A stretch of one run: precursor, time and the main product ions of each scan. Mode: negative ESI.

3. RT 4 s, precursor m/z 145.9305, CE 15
strong (>30%): 70.7129

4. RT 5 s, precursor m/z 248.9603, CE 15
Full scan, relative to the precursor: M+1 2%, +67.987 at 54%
strong (>30%): 135.9157 156.9894 174.9182 180.9085 190.0779

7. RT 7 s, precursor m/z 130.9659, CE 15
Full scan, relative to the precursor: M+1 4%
strong (>30%): 59.3608 88.2267 90.8198

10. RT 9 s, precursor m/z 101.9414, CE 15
strong (>30%): 64.8161

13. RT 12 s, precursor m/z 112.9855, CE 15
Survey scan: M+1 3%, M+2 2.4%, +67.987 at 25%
strong (>30%): 112.5588

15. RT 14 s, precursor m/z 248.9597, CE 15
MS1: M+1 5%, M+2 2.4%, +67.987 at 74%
strong (>30%): 136.9227 220.9129

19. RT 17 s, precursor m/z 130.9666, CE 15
strong (>30%): 72.0766

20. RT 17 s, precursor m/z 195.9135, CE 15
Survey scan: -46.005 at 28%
strong (>30%): 131.8963 167.0761
medium (5-30%): 131.8913

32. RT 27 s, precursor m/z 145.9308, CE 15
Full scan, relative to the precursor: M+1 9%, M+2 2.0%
strong (>30%): 87.7151

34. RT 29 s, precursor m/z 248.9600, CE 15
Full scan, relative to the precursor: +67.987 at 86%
strong (>30%): 135.9139

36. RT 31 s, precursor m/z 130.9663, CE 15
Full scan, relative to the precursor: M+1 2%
strong (>30%): 52.9284 114.2721

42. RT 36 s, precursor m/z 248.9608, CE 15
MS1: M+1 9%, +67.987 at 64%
strong (>30%): 202.9182

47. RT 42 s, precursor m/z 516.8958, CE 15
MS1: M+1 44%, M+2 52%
strong (>30%): 92.9276 234.8604 234.8683 236.8659 260.8841 276.8635
medium (5-30%): 78.9596 94.9239 154.8792 261.0245 294.8239 308.8019 318.8320 334.8128 378.8034 383.8584 394.7755 398.7959 424.7328 426.7222 434.7261 508.7539

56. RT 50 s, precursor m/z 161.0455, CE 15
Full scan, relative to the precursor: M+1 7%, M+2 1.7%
strong (>30%): 144.1930 161.0460

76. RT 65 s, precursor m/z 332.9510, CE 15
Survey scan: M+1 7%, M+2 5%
strong (>30%): 87.0092 96.9593 108.0203 111.1112 159.8917 167.0239 228.9384
medium (5-30%): 83.0135 88.0139 111.0106 118.9420 123.0050 153.9544 157.0167 158.8922 169.0020 173.0101 175.0403 178.9232 191.0196 229.9281 286.9236

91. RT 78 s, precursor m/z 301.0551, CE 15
strong (>30%): 86.9755 87.0080 96.0106 110.0235 111.0098 119.0487 123.0118 124.0156 125.0249 145.9023 146.0446 149.0596 155.0845 162.0549 166.0137 182.0497 196.0636 198.9719 199.0101 199.0706 254.8550 256.0942

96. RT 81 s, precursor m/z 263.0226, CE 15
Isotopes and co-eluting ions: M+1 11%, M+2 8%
strong (>30%): 121.0283 150.0324
medium (5-30%): 93.0328 122.0340 132.9894 161.9137 165.0601 180.0681 203.9969 263.0232
weak (<5%): 107.0109 111.0096 131.0372 135.0476 182.0685 184.8758 246.8991

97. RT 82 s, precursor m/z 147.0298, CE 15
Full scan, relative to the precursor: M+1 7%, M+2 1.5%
strong (>30%): 94.9590

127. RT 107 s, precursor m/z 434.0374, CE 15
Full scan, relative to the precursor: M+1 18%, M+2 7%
strong (>30%): 54.0122 57.9178 95.0160 125.0330 150.0546 153.0685 161.0989 181.0352 191.0318 204.0181
medium (5-30%): 124.0388 151.0600 181.0201 213.0953 220.0632 230.0033 230.0128 231.0177 253.9176 256.1069 282.1077 318.7693

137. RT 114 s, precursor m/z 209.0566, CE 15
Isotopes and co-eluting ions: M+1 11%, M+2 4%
strong (>30%): 97.0420 111.0453 129.0046 168.0660 184.0927
medium (5-30%): 71.0509 80.9656 81.9618 96.9601 101.0051 127.0369 129.0220 168.0832 169.0668 183.0901 184.0355

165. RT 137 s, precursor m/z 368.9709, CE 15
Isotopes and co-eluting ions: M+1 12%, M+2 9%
strong (>30%): 93.0345 134.0378 172.9909 178.0275 193.0500 289.0709
medium (5-30%): 113.0241 133.0291 135.0435 151.0401 173.9940 174.9874 179.0293 179.0364 194.0544 195.0670 203.0710 205.0495 221.0825 230.9977 245.0854 290.0723

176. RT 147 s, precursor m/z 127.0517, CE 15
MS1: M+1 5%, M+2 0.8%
strong (>30%): 109.0414 127.0532

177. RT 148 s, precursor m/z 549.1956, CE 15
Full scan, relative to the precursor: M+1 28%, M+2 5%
strong (>30%): 145.0624 263.1030
medium (5-30%): 109.0401 127.0511 245.0937 264.1049 549.1965
weak (<5%): 128.0348 490.0431

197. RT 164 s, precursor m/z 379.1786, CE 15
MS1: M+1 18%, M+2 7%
strong (>30%): 113.0232 160.0522 188.0477 203.0701 337.1957 379.1769
medium (5-30%): 71.0137 93.0344 163.0760 164.0684 165.0537 175.0387 191.0717 204.0675 213.1487 280.0844 287.2185 299.1396 344.1298 345.1499 350.6966 366.3888

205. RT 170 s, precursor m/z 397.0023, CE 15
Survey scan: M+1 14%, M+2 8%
strong (>30%): 107.0503 187.0071
medium (5-30%): 188.0100
weak (<5%): 79.9574

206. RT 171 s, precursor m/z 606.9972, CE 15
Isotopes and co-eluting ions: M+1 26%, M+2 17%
strong (>30%): 187.0070
medium (5-30%): 107.0506 188.0096 397.0020
weak (<5%): 189.0022 398.0043

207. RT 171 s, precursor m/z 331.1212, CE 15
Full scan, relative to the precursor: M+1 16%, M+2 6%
strong (>30%): 331.1234
medium (5-30%): 98.9655 100.0845 107.0494 124.0084 135.0482 141.8916 155.0687 162.8936 174.0538 180.9936 187.0056 195.2000 236.0686 250.0524 256.0661 281.0548 286.1094 289.0346 301.0769 302.0769 303.0777

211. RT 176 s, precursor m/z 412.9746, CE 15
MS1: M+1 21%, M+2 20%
strong (>30%): 107.0495 187.0065
medium (5-30%): 188.0091 189.0063 203.0024 333.0098
weak (<5%): 123.0458 188.9998

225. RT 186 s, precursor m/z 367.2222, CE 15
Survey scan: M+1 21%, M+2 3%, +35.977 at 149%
strong (>30%): 267.1351 288.1238
medium (5-30%): 99.0079 138.0309 159.0448 187.0399 268.1370 289.1266 367.2232
weak (<5%): 161.0603 184.0998

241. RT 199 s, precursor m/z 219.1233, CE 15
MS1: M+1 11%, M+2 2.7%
strong (>30%): 119.0489 124.0170 125.0242 129.0903 134.0376 136.9357 145.0674 146.0250 147.0439 148.0523 149.0644 152.1193 153.0929 156.0573 169.0985 188.0745 191.0114 203.1074 204.1144

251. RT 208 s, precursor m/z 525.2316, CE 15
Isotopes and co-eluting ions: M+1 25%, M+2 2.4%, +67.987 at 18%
strong (>30%): 114.9517 151.0064 168.9578 175.0381 178.0525 182.0828 186.9326 195.9476 204.0636 218.0048 219.0163 263.1325 301.1072 311.0999 323.0033 349.2028 358.0348 447.1241 459.1200 459.6759 479.1388 525.2304

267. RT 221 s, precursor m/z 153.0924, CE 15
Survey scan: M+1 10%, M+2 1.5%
strong (>30%): 153.0936

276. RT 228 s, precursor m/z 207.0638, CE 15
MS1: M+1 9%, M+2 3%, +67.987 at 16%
strong (>30%): 135.0416 163.3447 167.9140

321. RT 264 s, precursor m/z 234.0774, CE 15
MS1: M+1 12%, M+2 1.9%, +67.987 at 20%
strong (>30%): 195.1143

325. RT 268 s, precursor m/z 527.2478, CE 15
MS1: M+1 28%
strong (>30%): 319.1907
medium (5-30%): 320.1938 321.2069

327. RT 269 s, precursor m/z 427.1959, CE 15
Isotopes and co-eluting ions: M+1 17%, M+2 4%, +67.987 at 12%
strong (>30%): 80.9664 85.0297 96.9600 99.0069 140.8535 185.1202 186.1144 188.0371 196.0361 205.0305 220.9241 229.0809 234.0849 235.0292 235.0394 236.0626 251.0524 252.1628 278.1048 385.1910 410.1630 412.0931

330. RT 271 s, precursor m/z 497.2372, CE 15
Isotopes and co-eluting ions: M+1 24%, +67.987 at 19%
strong (>30%): 321.2066
medium (5-30%): 322.2096 497.2351
weak (<5%): 113.0259 193.0359 323.2138

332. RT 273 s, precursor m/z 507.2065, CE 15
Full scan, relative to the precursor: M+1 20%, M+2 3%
strong (>30%): 85.0321 102.9739 135.0462 144.0482 149.9043 167.0391 173.0934 174.0569 175.0606 196.0376 214.0201 218.8640 247.1019 259.0134 264.0262 409.0665 415.0700 463.1318
medium (5-30%): 129.0593 183.2002 226.0868 249.0336

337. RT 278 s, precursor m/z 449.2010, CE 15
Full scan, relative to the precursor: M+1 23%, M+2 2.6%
strong (>30%): 101.0271 113.0250 173.0589 217.0891 274.1742 339.0933 341.6749 385.1770 401.1262 449.2014
medium (5-30%): 71.0123 97.0674 115.0381 145.0625 175.0173 178.9778 191.1739 195.0091 255.1408 325.1657 349.1139 383.1544

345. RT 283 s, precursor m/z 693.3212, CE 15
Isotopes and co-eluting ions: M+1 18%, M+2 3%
strong (>30%): 345.1546 346.1583
medium (5-30%): 113.0251 347.1619
weak (<5%): 348.1613

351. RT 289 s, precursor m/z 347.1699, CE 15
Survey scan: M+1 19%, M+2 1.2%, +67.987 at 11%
strong (>30%): 108.0471 111.0449 237.1243 279.1349 347.1748
medium (5-30%): 93.9713 108.0428 116.9293 147.9105 181.1019 191.1075 193.1292 214.9140 217.0909 229.0551 238.1290 241.0586 257.0471 280.1431 303.1232 315.9454 344.2214

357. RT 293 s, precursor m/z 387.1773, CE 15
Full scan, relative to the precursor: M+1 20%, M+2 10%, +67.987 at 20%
strong (>30%): 180.0429 235.0969 319.1923
medium (5-30%): 137.0240 163.0404 165.0569 166.0251 167.0360 195.0686 217.0854 218.0896 219.0632 233.0808 233.1222 248.1065 250.1214 263.1280 265.1424 275.1983 307.1169 320.1957 387.1782

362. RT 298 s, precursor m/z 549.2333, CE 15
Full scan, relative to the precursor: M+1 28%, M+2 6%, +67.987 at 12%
strong (>30%): 345.1549 413.1416
medium (5-30%): 346.1543 367.1403 414.1394
weak (<5%): 169.0846

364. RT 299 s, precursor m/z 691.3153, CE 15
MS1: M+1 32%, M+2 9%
strong (>30%): 345.1547
medium (5-30%): 346.1584

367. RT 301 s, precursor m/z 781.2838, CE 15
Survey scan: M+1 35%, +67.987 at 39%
strong (>30%): 416.9444 561.0887 713.2963
medium (5-30%): 217.8951 271.3197 307.1100 327.0407 345.1428 345.1552 345.1624 346.1608 382.7289 413.1423 414.1461 435.1192 437.1737 463.0626 546.2747 576.0284 617.1241 714.2956 739.0900

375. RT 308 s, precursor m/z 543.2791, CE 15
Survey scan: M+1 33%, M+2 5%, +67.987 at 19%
strong (>30%): 543.2785
medium (5-30%): 113.0549 312.1310 323.7976 328.1263 333.0265 370.2108 383.0997 497.2354 499.1970
weak (<5%): 271.1672 333.1441 353.0913 355.1296 426.2735 430.1010 461.1956 469.2585 477.1845 477.2062 477.2207 497.2448

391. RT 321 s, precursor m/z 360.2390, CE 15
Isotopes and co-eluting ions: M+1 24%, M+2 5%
strong (>30%): 72.9934 122.0371 147.0473 149.0395 150.0683 158.9370 162.0549 172.0531 181.0258 184.1070 187.0549 189.0494 190.0617 214.0685 215.0708 227.1037 249.1136 253.0509 283.1095 284.1798 292.1185 293.0755

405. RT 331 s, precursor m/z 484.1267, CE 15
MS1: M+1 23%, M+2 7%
strong (>30%): 272.1288
medium (5-30%): 273.1306 484.1230
weak (<5%): 113.0243 180.0434 199.1016

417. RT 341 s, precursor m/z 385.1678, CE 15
strong (>30%): 96.9597 385.1675
medium (5-30%): 57.0338 97.9601 112.9835 148.1112 172.8670 181.1212 183.0406 207.1358 214.0399 220.0627 233.0810 245.1184 255.0659 256.1231 261.0864 263.1084 274.1116 304.0787 337.0436 344.1444

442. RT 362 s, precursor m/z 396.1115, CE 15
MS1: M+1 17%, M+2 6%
strong (>30%): 89.0222 106.9455 108.0231 109.0298 135.0419 161.0632 165.0176 179.0313 188.0703 189.0574 211.1135 223.1344 316.1570 352.1147 353.1001 354.1262 396.1109
medium (5-30%): 118.9144 121.0279 138.0293 262.0719 353.2335

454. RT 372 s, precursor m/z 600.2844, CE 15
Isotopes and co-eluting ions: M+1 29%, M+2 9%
strong (>30%): 600.2848
medium (5-30%): 96.9604
weak (<5%): 555.1501

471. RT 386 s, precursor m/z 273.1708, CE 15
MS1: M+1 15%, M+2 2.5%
strong (>30%): 159.0450
medium (5-30%): 131.0502 135.0458 145.0302 146.0378 160.0491 161.0615 187.0403 188.0437 228.1043 230.1189
weak (<5%): 158.0380

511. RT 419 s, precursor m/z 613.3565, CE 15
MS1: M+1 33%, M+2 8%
strong (>30%): 567.3151 613.3557
medium (5-30%): 85.0311 189.9727 275.0262 289.1211 317.1645 339.1826 366.3720 495.7013 567.3041 567.3275 594.2853
weak (<5%): 264.1604 277.0223 406.2644 409.2827 410.7794 438.2347 461.9142 567.2177 569.3307

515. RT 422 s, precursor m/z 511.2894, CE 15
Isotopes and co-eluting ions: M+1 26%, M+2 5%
strong (>30%): 511.2898
weak (<5%): 85.0304 113.0238 337.2338 465.2495 493.2790

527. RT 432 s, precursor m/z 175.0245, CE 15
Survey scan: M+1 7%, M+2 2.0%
strong (>30%): 61.9938 63.0238 86.9746 134.0591 156.9457

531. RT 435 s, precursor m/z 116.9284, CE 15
strong (>30%): 99.9263 100.9264
medium (5-30%): 98.3307 111.5543

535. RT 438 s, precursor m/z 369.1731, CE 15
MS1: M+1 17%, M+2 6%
strong (>30%): 369.1736
medium (5-30%): 96.9602
weak (<5%): 73.0496 79.9571 113.0268 116.9270 195.1380 203.2161 220.1441 291.2275 301.1095 302.0750 353.2331

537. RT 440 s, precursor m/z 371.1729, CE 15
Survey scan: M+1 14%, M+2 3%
strong (>30%): 195.1379
medium (5-30%): 80.9651 112.0441 113.0271 127.1109 147.0803 151.9211 164.0726 165.0744 175.0777 184.9767 195.0135 195.1748 203.0986 209.1581 210.0254 223.2096 237.0447 275.1287 281.0795 307.1538 371.1770

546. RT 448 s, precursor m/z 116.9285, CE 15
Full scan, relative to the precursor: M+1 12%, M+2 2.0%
strong (>30%): 99.9266 100.9248 101.1270 101.9284 116.9258 116.9304

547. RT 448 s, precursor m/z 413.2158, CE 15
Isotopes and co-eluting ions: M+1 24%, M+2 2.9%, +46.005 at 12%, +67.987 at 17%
strong (>30%): 81.0710 113.0231 125.0964 157.0129 171.0618 171.0779 175.0256 205.1568 210.1316 213.1537 219.2201 255.9432 263.1247 278.0975 290.9174 311.7996 345.1913 348.2075 348.7856 367.2815 368.2194 413.2114

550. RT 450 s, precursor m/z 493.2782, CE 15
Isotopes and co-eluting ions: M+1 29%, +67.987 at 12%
strong (>30%): 493.2776
medium (5-30%): 113.0257 273.2212 317.1744 317.2079 328.1446 375.2113 450.1355
weak (<5%): 85.9412 110.9568 162.0660 171.9390 230.1541 246.1603 300.1936 315.2004 317.2177 319.2266 320.1897 365.7190 376.2646 427.1886

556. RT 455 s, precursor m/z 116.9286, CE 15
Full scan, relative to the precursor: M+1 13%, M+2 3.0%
strong (>30%): 99.9244 99.9290 116.9273
medium (5-30%): 101.9248

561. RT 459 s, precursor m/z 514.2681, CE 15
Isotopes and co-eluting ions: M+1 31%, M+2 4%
strong (>30%): 174.9555 432.3139 433.3129 434.3197 446.2870 448.3042 449.3120 514.2629
medium (5-30%): 74.0262 79.9585 116.9296 137.0981 235.1745 301.2268 325.2484 334.1550 336.1932 353.2519 433.3289 434.2395 447.1260 447.3000

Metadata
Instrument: Waters SYNAPT G2-S
